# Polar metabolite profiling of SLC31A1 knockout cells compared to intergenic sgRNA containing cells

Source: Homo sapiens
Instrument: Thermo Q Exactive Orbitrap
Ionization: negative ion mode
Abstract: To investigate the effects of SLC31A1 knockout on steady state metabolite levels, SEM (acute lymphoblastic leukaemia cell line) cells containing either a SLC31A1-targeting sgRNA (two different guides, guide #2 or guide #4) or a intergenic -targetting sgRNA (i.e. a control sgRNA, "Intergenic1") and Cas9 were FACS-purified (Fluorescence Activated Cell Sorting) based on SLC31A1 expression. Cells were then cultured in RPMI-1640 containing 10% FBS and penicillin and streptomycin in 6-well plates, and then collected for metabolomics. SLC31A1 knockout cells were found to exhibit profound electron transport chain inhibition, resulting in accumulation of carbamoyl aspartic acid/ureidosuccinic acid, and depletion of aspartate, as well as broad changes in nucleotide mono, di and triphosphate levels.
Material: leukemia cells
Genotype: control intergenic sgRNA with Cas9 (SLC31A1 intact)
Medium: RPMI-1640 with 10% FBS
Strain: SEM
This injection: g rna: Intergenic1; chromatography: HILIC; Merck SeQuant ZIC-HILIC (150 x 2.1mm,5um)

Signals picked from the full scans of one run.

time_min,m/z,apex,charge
8.36,355.034,2.7e5,-
8.36,203.037,2.3e5,-
8.36,309.208,1.5e5,-
8.38,418.996,7.2e5,-
8.38,331.088,7.2e5,-
8.38,325.024,6.4e5,-
8.38,323.008,6.4e5,-
8.38,487.040,6.3e5,-
8.38,353.070,4.6e5,-
8.38,489.055,4.3e5,-
8.38,162.970,3.9e5,-
8.38,367.029,2.6e5,-
8.38,163.081,2.5e5,-
8.38,102.976,1.3e5,-
8.40,459.045,7.1e5,-
8.40,181.072,6.9e5,-
8.40,165.099,6.1e5,-
8.40,421.011,5.5e5,-
8.40,101.005,5.2e5,-
8.40,96.977,3.5e5,-
8.40,301.078,2.7e5,-
8.40,88.988,2.6e5,-
8.40,157.012,2.3e5,-
8.40,325.058,2.3e5,-
8.40,247.026,1.8e5,-
8.40,283.264,1.7e5,-
8.40,77.267,1.3e5,-
8.42,89.024,1.1e6,-
8.42,165.029,1.1e6,-
8.42,391.001,6.3e5,-
8.42,262.062,5.0e5,-
8.42,295.013,3.9e5,-
8.42,194.997,3.4e5,-
8.42,342.021,3.4e5,-
8.42,306.906,1.8e5,-
8.42,101.003,1.5e5,-
8.44,165.020,3.2e5,-
8.44,285.025,2.5e5,-
8.44,393.067,2.3e5,-
8.44,201.982,1.7e5,-
8.44,100.008,1.4e5,-
8.46,271.067,5.9e5,-
8.46,350.975,1.9e5,-
8.46,171.103,1.4e5,-
8.46,306.042,1.4e5,-
8.46,299.881,1.4e5,-
8.48,197.808,1.1e6,-
8.48,316.991,8.9e5,-
8.48,295.885,7.2e5,-
8.48,380.986,6.9e5,-
8.48,299.062,6.8e5,-
8.48,321.044,5.2e5,-
8.48,366.970,4.8e5,-
8.48,136.892,4.7e5,-
8.48,138.002,2.0e5,-
8.48,161.027,2.0e5,-
8.48,357.030,1.5e5,-
8.50,297.883,5.5e5,-
8.50,189.040,5.3e5,-
8.50,198.077,1.2e5,-
8.52,331.067,5.6e5,-
8.52,192.989,2.5e5,-
8.52,304.048,2.4e5,-
8.52,185.969,2.1e5,-
8.52,385.094,1.9e5,-
8.52,139.040,1.9e5,-
8.52,199.025,1.6e5,-
8.52,154.996,1.5e5,-
8.52,248.046,1.4e5,-
8.52,137.024,1.2e5,-
8.52,396.024,1.2e5,-
8.52,114.056,1.1e5,-
8.52,222.999,1.1e5,-
8.54,229.035,9.4e5,1
8.54,386.090,8.8e5,-
8.54,249.042,6.6e5,-
8.54,416.101,4.2e5,-
8.54,414.085,3.7e5,-
8.54,351.093,2.2e5,-
8.54,218.031,1.7e5,-
8.54,185.046,1.6e5,-
8.54,303.052,1.5e5,-
8.54,343.052,1.3e5,-
8.54,170.997,1.2e5,-
8.54,98.743,1.2e5,-
8.54,171.997,1.1e5,-
8.56,277.037,1.0e6,-
8.56,396.971,7.0e5,-
8.56,337.049,3.5e5,-
8.56,276.041,3.3e5,-
8.56,257.030,3.2e5,-
8.56,171.030,1.9e5,-
8.56,229.959,1.9e5,-
8.56,322.994,1.4e5,-
8.56,342.980,1.4e5,-
8.56,153.031,1.1e5,-
8.56,132.900,9.9e4,-
8.56,195.051,9.0e4,-
8.56,224.057,9.0e4,-
8.58,277.056,4.6e5,-
8.58,255.014,3.1e5,-
8.58,333.063,2.3e5,-
8.58,329.052,1.7e5,-
8.58,156.030,1.6e5,-
8.58,304.036,1.6e5,-
8.58,197.999,1.6e5,-
8.58,215.977,1.5e5,-
8.58,189.021,1.4e5,-
8.58,442.080,1.4e5,-
8.58,376.050,1.3e5,-
8.58,217.048,1.3e5,-
8.58,220.983,1.3e5,-
8.58,169.098,1.2e5,-
8.58,451.089,1.1e5,-
8.58,398.956,1.1e5,-
8.60,334.059,9.0e5,-
8.60,262.056,6.5e5,-
8.60,364.069,4.9e5,-
8.60,346.992,4.0e5,-
8.60,163.032,4.0e5,-
8.60,163.019,2.5e5,-
8.60,249.025,2.3e5,-
8.60,205.035,2.0e5,-
8.60,391.069,1.8e5,-
8.60,379.088,1.8e5,-
8.60,241.035,1.3e5,-
8.60,131.035,1.2e5,-
8.60,313.056,1.1e5,-
8.60,172.062,9.1e4,-
8.61,279.072,1.4e6,1
8.61,115.004,7.6e5,-
8.61,119.035,5.5e5,-
8.61,179.056,4.8e5,-
8.61,72.993,4.8e5,-
8.61,173.009,4.6e5,-
8.61,216.051,4.2e5,-
8.61,238.007,3.8e5,-
8.61,266.002,3.6e5,-
8.61,207.051,3.3e5,-
8.61,357.068,3.3e5,-
8.61,167.989,2.5e5,-
8.61,184.986,2.3e5,-
8.61,215.067,2.3e5,-
8.61,244.046,2.2e5,-
8.61,345.995,2.0e5,-
8.61,249.991,1.5e5,-
8.61,356.055,1.4e5,-
8.61,236.988,1.4e5,-
8.61,318.064,1.3e5,-
8.61,232.046,1.3e5,-
8.61,406.080,8.9e4,-
8.63,266.998,1.4e6,-
8.63,71.014,1.3e6,-
8.63,210.932,1.1e6,-
8.63,362.054,9.6e5,1
8.63,234.062,7.3e5,-
8.63,92.928,7.0e5,-
8.63,316.981,5.7e5,-
8.63,268.018,4.6e5,-
8.63,216.993,4.4e5,-
8.63,193.035,4.3e5,-
8.63,144.006,3.9e5,-
8.63,183.007,3.7e5,-
8.63,249.062,3.5e5,-
8.63,358.024,2.8e5,-
8.63,209.934,2.7e5,-
8.63,361.057,2.7e5,-
8.63,159.030,2.6e5,-
8.63,312.908,2.6e5,-
8.63,196.065,2.5e5,-
8.63,315.985,2.3e5,-
8.63,203.014,2.1e5,-
8.63,317.052,2.0e5,-
8.63,290.069,2.0e5,-
8.63,86.025,1.8e5,-
8.63,275.041,1.7e5,-
8.63,359.062,1.4e5,-
8.63,151.981,1.4e5,-
8.63,226.012,1.3e5,-
8.63,243.051,1.2e5,-
8.63,422.953,1.2e5,-
8.63,218.067,1.1e5,-
8.63,126.020,1.1e5,-
8.63,191.090,1.0e5,-
8.63,222.982,1.0e5,-
8.63,377.073,1.0e5,-
8.63,197.958,8.6e4,-
8.63,271.046,8.5e4,-
8.65,235.046,1.3e6,1
8.65,390.049,1.2e6,1
8.65,294.993,6.3e5,-
8.65,344.976,6.2e5,-
8.65,83.014,5.9e5,-
8.65,94.925,5.9e5,-
8.65,251.003,5.6e5,-
8.65,246.057,5.0e5,-
8.65,258.921,4.9e5,-
8.65,372.971,4.5e5,-
8.65,217.083,4.4e5,-
8.65,111.009,3.9e5,-
8.65,259.046,3.7e5,-
8.65,100.040,3.5e5,-
8.65,294.009,3.4e5,-
8.65,291.072,3.4e5,-
8.65,261.061,3.3e5,-
8.65,247.994,3.3e5,-
8.65,288.909,3.1e5,-
8.65,330.919,3.0e5,1
8.65,198.954,3.0e5,-
8.65,245.030,2.8e5,-
8.65,283.958,2.8e5,-
8.65,130.889,2.7e5,-
8.65,285.955,2.2e5,-
8.65,84.009,2.1e5,-
8.65,293.997,2.1e5,-
8.65,141.019,2.0e5,-
8.65,273.061,1.9e5,-
8.65,471.099,1.7e5,-
8.65,248.054,1.7e5,-
8.65,382.063,1.7e5,-
8.65,250.007,1.6e5,-
8.65,346.059,1.6e5,-
8.65,233.924,1.5e5,-
8.65,343.980,1.5e5,-
8.65,232.993,1.5e5,-
8.65,162.041,1.4e5,-
8.65,168.836,1.3e5,-
8.65,188.986,1.2e5,-
8.65,287.911,1.2e5,-
8.65,309.984,1.2e5,-
8.65,222.992,1.2e5,-
8.65,329.153,1.1e5,-
8.65,398.967,1.1e5,-
8.65,152.872,1.0e5,-
8.65,173.026,8.5e4,-
8.65,108.902,8.4e4,-
8.67,214.996,1.3e6,-
8.67,390.036,1.1e6,-
8.67,164.836,1.0e6,-
8.67,232.925,7.9e5,-
8.67,286.912,7.6e5,-
8.67,390.982,7.1e5,1
8.67,187.025,5.9e5,-
8.67,172.958,5.0e5,-
8.67,201.017,4.9e5,-
8.67,201.802,4.7e5,-
8.67,389.053,4.1e5,-
8.67,253.056,4.0e5,-
8.67,73.029,3.3e5,-
8.67,154.947,3.1e5,-
8.67,196.986,2.9e5,-
8.67,546.957,2.8e5,-
8.67,263.041,2.6e5,-
8.67,290.088,2.0e5,-
8.67,403.061,1.9e5,-
8.67,289.056,1.6e5,-
8.67,185.004,1.5e5,-
8.67,315.072,1.5e5,-
8.67,212.998,1.4e5,-
8.67,200.998,1.4e5,-
8.67,314.905,1.3e5,-
8.67,468.959,1.3e5,-
8.67,211.931,1.2e5,-
8.67,154.995,1.0e5,-
8.67,163.082,9.5e4,-
8.67,265.056,9.2e4,-
8.67,225.040,9.0e4,-
8.69,364.057,1.0e6,-
8.69,355.052,1.0e6,-
8.69,379.069,4.2e5,-
8.69,142.999,3.5e5,-
8.69,323.079,2.6e5,-
8.69,319.067,2.1e5,-
8.69,406.009,1.6e5,-
8.69,172.025,1.4e5,-
8.69,487.020,1.4e5,-
8.69,365.994,1.2e5,-
8.69,200.020,1.2e5,-
8.69,144.030,1.1e5,-
8.69,291.036,9.9e4,-
8.69,350.079,9.8e4,-
8.69,394.759,9.3e4,-
8.69,308.990,9.0e4,-
8.71,134.865,5.8e5,-
8.71,422.003,4.6e5,-
8.71,305.032,4.5e5,-
8.71,333.027,3.2e5,-
8.71,389.985,1.9e5,-
8.71,223.046,1.5e5,-
8.71,379.978,1.1e5,-
8.71,360.038,9.0e4,-
8.71,428.933,8.4e4,-
8.73,379.033,4.8e5,-
8.73,371.047,4.3e5,-
8.73,394.992,3.4e5,-
8.73,625.951,2.4e5,-
8.73,378.036,1.6e5,-
8.73,350.042,1.5e5,-
8.73,361.022,1.4e5,-
8.73,419.064,1.3e5,-
8.73,82.954,1.3e5,-
8.73,188.020,1.2e5,-
8.73,345.047,1.1e5,-
8.73,184.025,1.1e5,-
8.75,152.989,9.6e5,1
8.75,790.942,6.3e5,-
8.75,351.038,4.7e5,-
8.75,197.977,3.9e5,-
8.75,157.014,2.8e5,-
8.75,353.036,2.8e5,-
8.75,136.863,2.8e5,-
8.75,394.938,2.8e5,-
8.75,409.079,2.6e5,-
8.75,168.030,2.2e5,-
8.75,437.074,2.1e5,-
8.75,407.064,1.8e5,-
8.75,792.940,1.8e5,-
8.75,183.030,1.7e5,-
8.75,213.040,1.5e5,-
8.75,215.020,1.4e5,-
8.75,429.089,1.4e5,-
8.75,395.176,1.0e5,-
8.75,416.947,9.5e4,-
8.75,275.964,9.2e4,-
8.77,132.868,9.0e5,-
8.77,170.833,1.8e5,-
8.77,389.073,1.5e5,-
8.77,371.062,9.9e4,-
8.77,273.025,8.9e4,-
8.79,201.040,7.9e5,1
8.79,325.041,1.5e5,-
8.79,360.971,1.2e5,-
8.79,309.046,1.2e5,-
8.79,126.986,8.6e4,-
8.81,561.970,2.6e5,-
8.81,321.083,2.5e5,-
8.81,322.047,1.2e5,-
8.81,173.046,9.1e4,-
8.83,323.043,4.5e5,-
8.83,308.099,3.5e5,1
8.83,351.074,3.3e5,-
8.83,223.036,3.0e5,-
8.83,341.052,2.6e5,-
8.83,125.024,2.1e5,-
8.83,343.052,2.0e5,-
8.83,155.035,1.9e5,-
8.83,153.019,1.6e5,-
8.83,361.078,1.2e5,-
8.83,131.035,1.2e5,-
8.85,295.885,1.4e6,1
8.85,237.062,1.2e6,-
8.85,154.062,8.8e5,-
8.85,118.051,6.6e5,-
8.85,305.051,3.2e5,-
8.85,409.099,2.8e5,-
8.85,299.880,2.7e5,-
8.85,153.990,1.8e5,-
8.85,341.036,1.8e5,-
8.85,127.040,1.3e5,-
8.85,281.051,1.1e5,-
8.85,96.985,9.0e4,-
8.85,311.041,8.8e4,-
8.85,395.083,8.6e4,-
8.87,346.992,4.6e5,-
8.87,197.977,4.2e5,-
8.87,149.024,2.6e5,-
8.87,242.080,2.1e5,-
8.87,349.078,2.1e5,-
8.87,353.089,1.8e5,-
8.87,393.082,1.2e5,-
8.87,424.969,1.1e5,-
8.87,162.070,1.1e5,-
8.87,258.985,1.1e5,-
8.87,405.084,1.0e5,-
8.87,139.051,9.5e4,-
8.88,231.062,1.4e6,1
8.88,171.006,1.2e6,-
8.88,179.020,1.1e6,-
8.88,381.085,8.6e5,1
8.88,123.061,5.4e5,-
8.88,391.088,4.3e5,-
8.88,193.014,2.9e5,-
8.88,359.047,1.8e5,-
8.88,292.072,1.7e5,-
8.88,153.992,1.3e5,-
8.88,222.999,1.2e5,-
8.88,345.995,1.2e5,-
8.88,367.032,9.1e4,-
8.90,308.067,1.5e6,-
8.90,371.019,8.6e5,1
8.90,352.057,5.8e5,-
8.90,318.096,5.6e5,-
8.90,439.148,3.7e5,1
8.90,256.096,3.7e5,-
8.90,197.022,2.8e5,-
8.90,380.089,2.6e5,-
8.90,152.035,2.0e5,-
8.90,154.003,1.8e5,-
8.90,238.065,1.5e5,-
8.92,345.068,4.5e5,-
